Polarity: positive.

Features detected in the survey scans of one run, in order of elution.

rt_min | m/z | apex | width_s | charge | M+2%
3.15 | 131.963 | 4.5e0 | 6 | - | -
3.16 | 100.504 | 4.1e0 | 5 | - | -
3.18 | 100.512 | 1.1e1 | 5 | - | -
3.18 | 114.974 | 9.8e0 | 4 | - | -
3.19 | 146.060 | 1.5e1 | 4 | - | -
3.19 | 143.963 | 9.1e0 | 5 | - | -
3.20 | 201.020 | 1.1e1 | 5 | - | -
3.20 | 113.964 | 4.2e1 | 10 | - | -
3.20 | 102.037 | 5.1e0 | 2 | - | -
3.21 | 145.930 | 8.1e0 | 4 | - | -
3.23 | 202.957 | 1.7e1 | 6 | - | -
3.24 | 204.078 | 6.1e0 | 3 | - | -
3.24 | 117.958 | 5.1e0 | 3 | - | -
3.25 | 112.014 | 2.0e1 | 5 | - | -
3.26 | 141.963 | 5.6e1 | 17 | - | -
3.26 | 102.005 | 6.1e0 | 2 | - | -
3.26 | 111.023 | 5.5e1 | 25 | - | -
3.26 | 111.979 | 5.1e0 | 4 | - | -
3.28 | 102.019 | 9.6e0 | 4 | - | -
3.29 | 158.005 | 3.3e1 | 5 | - | -
3.29 | 112.965 | 5.1e0 | 3 | - | -
3.31 | 130.970 | 8.1e1 | 30 | - | -
3.31 | 210.930 | 8.0e0 | 5 | - | -
3.31 | 100.511 | 7.1e0 | 5 | - | -
3.31 | 129.041 | 1.0e1 | 6 | - | -
3.31 | 145.961 | 7.5e0 | 6 | - | -
3.32 | 171.992 | 1.4e1 | 8 | - | -
3.33 | 110.020 | 2.2e1 | 8 | - | -
3.33 | 117.939 | 7.1e0 | 4 | - | -
3.34 | 186.963 | 5.3e1 | 5 | - | -
3.34 | 182.989 | 2.4e1 | 3 | - | -
3.36 | 131.972 | 6.1e0 | 4 | - | -
3.37 | 321.080 | 6.1e0 | 4 | - | -
3.37 | 208.943 | 5.7e0 | 2 | - | -
3.39 | 119.054 | 9.3e0 | 5 | - | -
3.41 | 101.040 | 5.6e0 | 4 | - | -
3.42 | 147.040 | 4.2e1 | 5 | - | -
3.43 | 346.132 | 4.8e0 | 6 | - | -
3.44 | 186.960 | 4.4e1 | 5 | - | -
3.44 | 143.969 | 1.4e1 | 6 | - | -
3.44 | 411.119 | 3.0e0 | 2 | - | -
3.46 | 141.967 | 5.3e1 | 7 | - | -
3.47 | 110.020 | 1.7e1 | 3 | - | -
3.48 | 114.963 | 1.1e1 | 4 | - | -
3.49 | 102.026 | 1.4e1 | 6 | - | -
3.50 | 111.979 | 1.1e1 | 4 | - | -
3.51 | 113.969 | 4.1e1 | 11 | - | -
3.51 | 142.974 | 5.1e0 | 7 | - | -
3.57 | 112.020 | 1.8e1 | 4 | - | -
3.57 | 208.929 | 5.1e0 | 3 | - | -
3.58 | 149.970 | 9.2e0 | 4 | - | -
3.59 | 114.989 | 8.1e0 | 5 | - | -
3.59 | 115.965 | 7.2e0 | 8 | - | -
3.59 | 158.008 | 3.0e1 | 7 | - | -
3.59 | 111.520 | 7.1e0 | 4 | - | -
3.60 | 141.963 | 5.1e1 | 3 | - | -
3.64 | 100.507 | 7.1e0 | 6 | - | -
3.64 | 111.022 | 5.4e1 | 8 | - | -
3.64 | 154.989 | 1.5e1 | 2 | - | -
3.67 | 185.997 | 4.1e0 | 3 | - | -
3.68 | 130.970 | 7.6e1 | 29 | - | -
3.68 | 110.024 | 1.8e1 | 8 | - | -
3.70 | 111.986 | 1.0e1 | 5 | - | -
3.70 | 408.137 | 7.1e0 | 5 | - | -
3.71 | 113.965 | 3.3e1 | 6 | - | -
3.73 | 110.019 | 2.3e1 | 8 | - | -
3.74 | 145.913 | 4.1e0 | 3 | - | -
3.75 | 111.024 | 6.2e1 | 8 | - | -
3.75 | 114.972 | 1.1e1 | 4 | - | -
3.76 | 186.961 | 5.6e1 | 6 | - | -
3.77 | 112.030 | 9.8e0 | 3 | - | -
3.78 | 154.967 | 1.2e1 | 4 | - | -
3.78 | 119.062 | 6.1e0 | 4 | - | -
3.81 | 680.071 | 6.2e1 | 5 | - | -
3.82 | 102.016 | 8.9e0 | 5 | - | -
3.84 | 195.062 | 3.9e1 | 4 | - | -
3.84 | 158.006 | 2.9e1 | 4 | - | -
3.84 | 110.019 | 2.1e1 | 6 | - | -
3.85 | 724.141 | 9.1e0 | 4 | - | -
3.86 | 112.023 | 1.9e1 | 3 | - | -
3.86 | 634.067 | 8.1e1 | 3 | - | -
3.86 | 340.078 | 1.0e1 | 3 | - | -
3.86 | 1131.235 | 5.1e0 | 5 | - | -
3.87 | 184.979 | 1.2e1 | 4 | - | -
3.87 | 1218.105 | 9.0e0 | 5 | - | -
3.88 | 637.098 | 7.1e0 | 4 | - | -
3.89 | 1168.239 | 2.3e1 | 3 | - | -
3.90 | 201.007 | 1.1e1 | 4 | - | -
3.91 | 129.039 | 6.1e0 | 6 | - | -
3.92 | 1223.317 | 5.2e1 | 3 | - | -
3.92 | 659.159 | 1.7e1 | 4 | - | -
3.92 | 171.991 | 1.3e1 | 7 | - | -
3.93 | 644.150 | 6.9e1 | 3 | - | -
3.93 | 102.095 | 6.1e0 | 4 | - | -
3.96 | 110.026 | 1.6e1 | 4 | - | -
3.98 | 111.022 | 7.2e1 | 9 | - | -
3.98 | 129.045 | 7.5e0 | 5 | - | -
3.99 | 142.969 | 1.0e1 | 6 | - | -
4.00 | 113.966 | 3.3e1 | 11 | - | -
4.00 | 110.019 | 2.1e1 | 5 | - | -
4.02 | 139.027 | 1.7e1 | 7 | - | -
4.02 | 199.985 | 8.1e0 | 5 | - | -
4.03 | 100.508 | 9.1e0 | 7 | - | -
4.03 | 147.052 | 8.1e0 | 4 | - | -
4.08 | 217.499 | 7.9e0 | 4 | - | -
4.09 | 361.052 | 6.2e1 | 3 | - | -
4.09 | 293.048 | 1.6e1 | 5 | - | -
4.09 | 479.980 | 1.1e1 | 4 | - | -
4.09 | 139.970 | 5.1e0 | 3 | - | -
4.10 | 435.999 | 3.4e1 | 3 | - | -
4.10 | 182.982 | 2.3e1 | 3 | - | -
4.12 | 110.019 | 2.0e1 | 4 | - | -
4.13 | 154.993 | 1.5e1 | 4 | - | -
4.13 | 159.963 | 1.2e1 | 3 | - | -
4.14 | 112.014 | 2.0e1 | 5 | - | -
4.18 | 350.538 | 1.3e1 | 3 | - | -
4.19 | 101.045 | 6.1e0 | 4 | - | -
4.20 | 130.972 | 6.4e1 | 4 | - | -
4.20 | 110.023 | 2.6e1 | 4 | - | -
4.20 | 171.991 | 2.2e1 | 6 | - | -
4.20 | 376.113 | 1.8e1 | 4 | - | -
4.20 | 156.963 | 1.5e1 | 3 | - | -
4.23 | 128.952 | 3.2e1 | 4 | - | -
4.23 | 112.016 | 2.4e1 | 3 | - | -
4.23 | 159.961 | 1.1e1 | 4 | - | -
4.24 | 113.965 | 3.5e1 | 12 | - | -
4.24 | 111.023 | 6.0e1 | 10 | - | -
4.25 | 141.965 | 5.3e1 | 11 | - | -
4.25 | 156.973 | 1.6e1 | 3 | - | -
4.28 | 130.968 | 7.7e1 | 10 | - | -
4.28 | 563.210 | 3.9e1 | 3 | - | -
4.28 | 325.565 | 2.7e1 | 4 | - | -
4.35 | 111.023 | 7.1e1 | 4 | - | -
4.35 | 110.021 | 2.4e1 | 5 | - | -
4.36 | 113.961 | 3.0e1 | 3 | - | -
4.39 | 406.064 | 7.2e1 | 3 | - | -
4.40 | 664.080 | 4.1e1 | 3 | - | -
4.41 | 182.977 | 1.3e1 | 6 | - | -
4.43 | 340.047 | 5.5e1 | 4 | - | -
4.43 | 143.962 | 1.7e1 | 4 | - | -
4.44 | 421.062 | 2.2e1 | 4 | - | -
4.46 | 139.020 | 1.5e1 | 5 | - | -
4.47 | 169.972 | 1.2e1 | 4 | - | -
4.48 | 113.968 | 4.2e1 | 13 | - | -
4.50 | 156.991 | 1.2e1 | 4 | - | -
4.52 | 130.971 | 8.1e1 | 21 | - | -
4.52 | 667.101 | 8.5e0 | 5 | - | -
4.53 | 716.169 | 4.1e1 | 5 | - | -
4.55 | 112.948 | 5.1e0 | 6 | - | -
4.56 | 156.969 | 1.6e1 | 5 | - | -
4.57 | 186.961 | 6.8e1 | 10 | - | -
4.57 | 455.078 | 2.4e1 | 3 | - | -
4.57 | 110.019 | 3.1e1 | 12 | - | -
4.58 | 111.022 | 8.0e1 | 11 | - | -
4.58 | 158.001 | 3.2e1 | 7 | - | -
4.59 | 577.148 | 2.1e1 | 6 | - | -
4.59 | 143.952 | 6.1e0 | 4 | - | -
4.62 | 457.118 | 5.6e0 | 4 | - | -
4.64 | 119.051 | 7.1e0 | 4 | - | -
4.65 | 323.134 | 7.5e1 | 3 | - | -
4.65 | 538.208 | 5.5e1 | 3 | - | -
4.66 | 409.121 | 2.4e1 | 5 | - | -
4.66 | 143.052 | 6.9e0 | 6 | - | -
4.66 | 607.190 | 6.1e0 | 5 | - | -
4.67 | 621.209 | 2.8e1 | 4 | - | -
4.67 | 100.516 | 1.1e1 | 6 | - | -
4.68 | 184.984 | 1.6e1 | 4 | - | -
4.68 | 209.079 | 9.1e0 | 4 | - | -
4.72 | 114.982 | 1.3e1 | 6 | - | -
4.73 | 139.025 | 1.6e1 | 5 | - | -
4.76 | 111.021 | 8.7e1 | 9 | - | -
4.78 | 113.967 | 3.6e1 | 5 | - | -
4.78 | 129.040 | 1.1e1 | 5 | - | -
4.78 | 111.516 | 8.8e0 | 3 | - | -
4.78 | 100.519 | 6.1e0 | 4 | - | -
4.79 | 130.969 | 8.3e1 | 19 | - | -
4.79 | 141.960 | 5.7e1 | 10 | - | -
4.80 | 142.954 | 5.1e0 | 4 | - | -
4.81 | 110.026 | 2.7e1 | 3 | - | -
4.81 | 158.013 | 2.2e1 | 4 | - | -
4.82 | 100.506 | 1.4e1 | 3 | - | -
4.83 | 111.024 | 8.1e1 | 7 | - | -
4.83 | 112.015 | 3.6e1 | 6 | - | -
4.83 | 182.985 | 2.2e1 | 3 | - | -
4.83 | 101.042 | 6.8e0 | 3 | - | -
4.85 | 855.141 | 6.9e1 | 3 | - | -
4.85 | 159.964 | 2.4e1 | 3 | - | -
4.87 | 413.067 | 7.8e1 | 3 | - | -
4.87 | 770.235 | 3.5e1 | 3 | - | -
4.87 | 413.560 | 1.8e1 | 4 | - | -
4.87 | 819.223 | 1.2e1 | 5 | - | -
4.89 | 648.057 | 3.6e1 | 4 | - | -
4.89 | 157.034 | 8.1e0 | 3 | - | -
4.90 | 177.050 | 2.2e1 | 6 | - | -
4.90 | 186.962 | 6.7e1 | 5 | - | -
4.91 | 110.021 | 2.9e1 | 5 | - | -
4.92 | 172.002 | 2.1e1 | 3 | - | -
4.93 | 112.018 | 3.1e1 | 6 | - | -
4.94 | 210.927 | 9.1e0 | 6 | - | -
4.95 | 119.052 | 8.1e0 | 5 | - | -
